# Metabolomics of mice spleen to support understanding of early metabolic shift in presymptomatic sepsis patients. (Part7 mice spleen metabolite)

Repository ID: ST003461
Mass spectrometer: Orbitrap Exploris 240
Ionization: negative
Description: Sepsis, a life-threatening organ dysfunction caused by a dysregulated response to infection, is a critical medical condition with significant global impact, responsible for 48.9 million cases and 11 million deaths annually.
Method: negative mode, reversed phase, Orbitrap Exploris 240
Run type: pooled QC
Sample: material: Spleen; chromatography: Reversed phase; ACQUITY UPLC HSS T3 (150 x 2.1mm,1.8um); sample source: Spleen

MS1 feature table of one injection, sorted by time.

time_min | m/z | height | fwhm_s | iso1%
8.58 | 123.902 | 2.0e5 | 65 | -
8.58 | 325.833 | 6.0e4 | 17 | -
8.58 | 724.703 | 5.4e4 | 49 | -
8.59 | 219.951 | 9.4e4 | 11 | -
8.59 | 310.931 | 8.8e4 | 70 | -
8.59 | 125.899 | 7.4e4 | 52 | -
8.60 | 159.897 | 1.4e5 | 52 | -
8.60 | 209.834 | 1.3e5 | 39 | -
8.60 | 241.914 | 7.8e4 | 10 | -
8.60 | 216.864 | 7.4e4 | 42 | -
8.62 | 193.877 | 2.1e5 | 71 | -
8.62 | 349.836 | 1.4e5 | 17 | -
8.62 | 312.851 | 6.9e4 | 61 | -
8.62 | 233.155 | 6.9e4 | 3 | -
8.62 | 375.843 | 5.7e4 | 77 | -
8.62 | 353.849 | 5.6e4 | 39 | -
8.63 | 229.874 | 1.2e5 | 73 | -
8.63 | 162.893 | 6.2e4 | 55 | -
8.64 | 173.910 | 6.7e4 | 29 | -
8.65 | 248.904 | 3.0e5 | 58 | -
8.65 | 303.913 | 1.4e5 | 56 | -
8.65 | 213.873 | 9.4e4 | 42 | -
8.65 | 310.857 | 5.7e4 | 55 | -
8.67 | 145.941 | 8.0e4 | 197 | -
8.67 | 328.904 | 7.7e4 | 83 | -
8.68 | 122.894 | 9.5e4 | 50 | -
8.68 | 219.951 | 8.8e4 | 9 | -
8.68 | 207.968 | 5.6e4 | 17 | -
8.69 | 313.239 | 2.4e5 | 3 | -
8.69 | 228.846 | 1.7e5 | 48 | -
8.69 | 133.907 | 1.7e5 | 32 | -
8.69 | 458.161 | 9.1e4 | 3 | -
8.69 | 200.859 | 9.1e4 | 13 | -
8.70 | 448.132 | 7.3e4 | 3 | -
8.70 | 536.805 | 5.6e4 | 66 | -
8.71 | 326.830 | 2.7e5 | 77 | -
8.71 | 223.901 | 1.3e5 | 9 | -
8.71 | 247.902 | 7.7e4 | 52 | -
8.72 | 148.879 | 4.1e5 | 52 | -
8.72 | 169.925 | 2.4e5 | 57 | -
8.72 | 540.822 | 2.2e5 | 89 | -
8.72 | 192.929 | 1.3e5 | 87 | -
8.73 | 378.918 | 1.2e5 | 63 | -
8.73 | 622.707 | 6.1e4 | 5 | -
8.74 | 456.862 | 1.4e5 | 62 | -
8.74 | 114.918 | 1.0e5 | 52 | -
8.74 | 233.861 | 8.7e4 | 50 | -
8.74 | 245.887 | 8.1e4 | 56 | -
8.74 | 601.762 | 7.0e4 | 81 | -
8.75 | 279.906 | 2.2e5 | 48 | -
8.79 | 300.920 | 9.0e4 | 8 | -
8.79 | 349.867 | 6.6e4 | 13 | -
8.79 | 683.256 | 6.4e4 | 5 | -
8.80 | 102.949 | 4.0e5 | 279 | -
8.80 | 132.868 | 3.5e5 | 9 | -
8.80 | 547.204 | 3.5e5 | 5 | -
8.80 | 403.953 | 1.8e5 | 6 | -
8.80 | 527.275 | 1.6e5 | 5 | -
8.80 | 620.223 | 1.5e5 | 4 | 31
8.80 | 647.206 | 1.5e5 | 5 | -
8.80 | 793.136 | 1.2e5 | 3 | 36
8.80 | 376.891 | 1.2e5 | 6 | -
8.80 | 677.238 | 1.0e5 | 5 | -
8.80 | 687.194 | 9.3e4 | 4 | -
8.80 | 935.512 | 9.1e4 | 3 | -
8.80 | 570.210 | 8.2e4 | 5 | -
8.80 | 540.165 | 7.4e4 | 3 | -
8.80 | 131.944 | 7.1e4 | 6 | -
8.80 | 203.074 | 6.1e4 | 5 | -
8.80 | 569.307 | 6.1e4 | 3 | -
8.81 | 912.507 | 4.7e5 | 3 | 61
8.81 | 552.234 | 4.5e5 | 4 | 37
8.81 | 657.162 | 3.6e5 | 4 | 37
8.81 | 579.218 | 3.3e5 | 4 | 27
8.81 | 559.237 | 3.2e5 | 4 | 30
8.81 | 923.543 | 3.2e5 | 3 | 70
8.81 | 421.227 | 3.1e5 | 4 | -
8.81 | 541.264 | 3.0e5 | 4 | 25
8.81 | 559.176 | 2.7e5 | 5 | 47
8.81 | 615.268 | 2.5e5 | 5 | 27
8.81 | 410.299 | 2.4e5 | 4 | -
8.81 | 456.304 | 2.3e5 | 3 | -
8.81 | 913.587 | 1.9e5 | 3 | 54
8.81 | 609.251 | 1.8e5 | 5 | 28
8.81 | 539.172 | 1.8e5 | 4 | -
8.81 | 523.289 | 1.7e5 | 3 | -
8.81 | 494.228 | 1.5e5 | 3 | -
8.81 | 565.239 | 1.5e5 | 5 | 32
8.81 | 496.284 | 1.5e5 | 3 | -
8.81 | 265.148 | 1.4e5 | 5 | -
8.81 | 501.202 | 1.4e5 | 3 | -
8.81 | 469.264 | 1.4e5 | 4 | -
8.81 | 598.240 | 1.3e5 | 3 | -
8.81 | 703.166 | 1.3e5 | 4 | 51
8.81 | 761.198 | 1.2e5 | 5 | -
8.81 | 229.937 | 1.2e5 | 8 | -
8.81 | 91.514 | 1.1e5 | 3 | -
8.81 | 530.204 | 1.1e5 | 3 | -
8.81 | 136.863 | 1.1e5 | 8 | -
8.81 | 692.204 | 1.1e5 | 5 | -
8.81 | 715.199 | 1.1e5 | 4 | 48
8.81 | 110.976 | 1.0e5 | 4 | -
8.81 | 709.467 | 9.6e4 | 3 | -
8.81 | 611.155 | 9.0e4 | 4 | -
8.81 | 102.934 | 8.5e4 | 22 | -
8.81 | 557.198 | 8.3e4 | 3 | -
8.81 | 203.087 | 7.9e4 | 6 | -
8.81 | 555.196 | 6.9e4 | 3 | -
8.81 | 495.267 | 6.6e4 | 3 | -
8.81 | 501.318 | 6.4e4 | 3 | -
8.81 | 669.162 | 6.2e4 | 3 | -
8.81 | 553.212 | 6.2e4 | 3 | -
8.81 | 574.145 | 6.1e4 | 4 | -
8.81 | 623.227 | 6.0e4 | 3 | -
8.82 | 693.211 | 2.9e5 | 5 | 38
8.82 | 725.149 | 1.7e5 | 5 | 41
8.82 | 737.497 | 1.2e5 | 3 | -
8.82 | 647.132 | 9.3e4 | 3 | -
8.82 | 629.220 | 8.7e4 | 3 | -
8.82 | 442.166 | 8.6e4 | 4 | -
8.82 | 572.147 | 8.2e4 | 4 | -
8.82 | 615.194 | 8.1e4 | 3 | -
8.82 | 186.934 | 7.5e4 | 5 | -
8.82 | 217.953 | 7.5e4 | 8 | -
8.82 | 544.204 | 6.6e4 | 5 | -
8.82 | 839.142 | 5.8e4 | 4 | -
8.82 | 745.226 | 5.4e4 | 4 | -
8.83 | 548.195 | 2.8e5 | 6 | 47
8.83 | 624.215 | 2.2e5 | 5 | -
8.83 | 255.929 | 1.5e5 | 7 | -
8.83 | 188.942 | 1.5e5 | 7 | -
8.83 | 390.907 | 1.1e5 | 7 | -
8.83 | 455.188 | 9.3e4 | 3 | -
8.83 | 393.249 | 9.1e4 | 3 | -
8.83 | 101.981 | 7.3e4 | 11 | -
8.83 | 755.181 | 6.8e4 | 5 | -
8.83 | 248.922 | 5.6e4 | 14 | -
8.84 | 569.206 | 2.0e5 | 6 | -
8.84 | 412.192 | 1.1e5 | 7 | -
8.84 | 171.947 | 6.1e4 | 11 | -
8.84 | 202.929 | 5.8e4 | 16 | -
8.84 | 385.163 | 5.7e4 | 9 | -
8.84 | 573.218 | 5.5e4 | 5 | -
8.85 | 436.133 | 1.7e5 | 3 | -
8.85 | 446.161 | 1.5e5 | 4 | -
8.85 | 394.152 | 1.0e5 | 4 | -
8.85 | 445.150 | 7.5e4 | 3 | -
8.85 | 472.109 | 7.2e4 | 3 | -
8.86 | 377.162 | 1.1e5 | 3 | -
8.91 | 219.951 | 9.2e4 | 17 | -
8.91 | 210.867 | 5.6e4 | 35 | -
8.93 | 530.025 | 1.0e5 | 3 | -
8.93 | 511.963 | 5.9e4 | 3 | -
8.93 | 513.960 | 5.9e4 | 3 | -
8.94 | 544.998 | 1.7e5 | 3 | 43
8.94 | 600.008 | 7.6e4 | 3 | -
8.95 | 525.087 | 7.8e4 | 6 | -
8.96 | 457.099 | 1.2e5 | 7 | -
8.96 | 447.144 | 1.1e5 | 7 | -
8.96 | 396.146 | 1.0e5 | 6 | -
8.96 | 593.074 | 6.7e4 | 7 | -
8.96 | 271.874 | 5.7e4 | 10 | -
8.97 | 379.156 | 2.7e5 | 7 | 23
8.97 | 661.062 | 5.7e4 | 8 | -
8.98 | 223.901 | 1.2e5 | 9 | -
8.98 | 164.836 | 6.2e4 | 56 | -
9.01 | 223.901 | 1.2e5 | 9 | -
9.05 | 431.108 | 6.0e4 | 3 | -
9.06 | 408.101 | 2.3e5 | 3 | -
9.06 | 418.130 | 1.3e5 | 3 | -
9.06 | 398.072 | 1.2e5 | 3 | -
9.06 | 400.069 | 8.1e4 | 3 | -
9.06 | 410.098 | 6.3e4 | 3 | -
9.06 | 489.175 | 5.6e4 | 3 | -
9.07 | 126.881 | 1.8e5 | 85 | -
9.08 | 393.250 | 4.4e5 | 5 | 18
9.08 | 495.116 | 2.4e5 | 4 | 21
9.08 | 459.139 | 2.3e5 | 5 | 39
9.08 | 514.148 | 1.4e5 | 4 | -
9.08 | 482.138 | 1.3e5 | 5 | 28
9.08 | 550.125 | 1.0e5 | 5 | -
9.08 | 417.208 | 7.1e4 | 5 | -
9.08 | 444.166 | 5.9e4 | 4 | -
9.08 | 480.140 | 5.4e4 | 4 | -
9.08 | 593.100 | 5.4e4 | 5 | -
9.09 | 508.086 | 6.3e4 | 3 | -
9.09 | 510.083 | 6.3e4 | 3 | -
9.14 | 443.332 | 1.7e5 | 4 | -
9.14 | 532.220 | 1.2e5 | 3 | -
9.14 | 542.249 | 1.1e5 | 3 | 28
9.18 | 489.214 | 1.8e5 | 3 | -
9.18 | 133.907 | 1.7e5 | 26 | -
9.18 | 506.205 | 9.2e4 | 4 | -
9.18 | 171.947 | 6.1e4 | 20 | -
9.19 | 557.202 | 1.1e5 | 4 | -
9.19 | 219.950 | 6.4e4 | 7 | -
9.20 | 149.887 | 1.8e5 | 117 | -
9.26 | 709.991 | 1.4e5 | 4 | 27
9.26 | 480.103 | 1.3e5 | 5 | -
9.26 | 462.879 | 1.1e5 | 96 | -
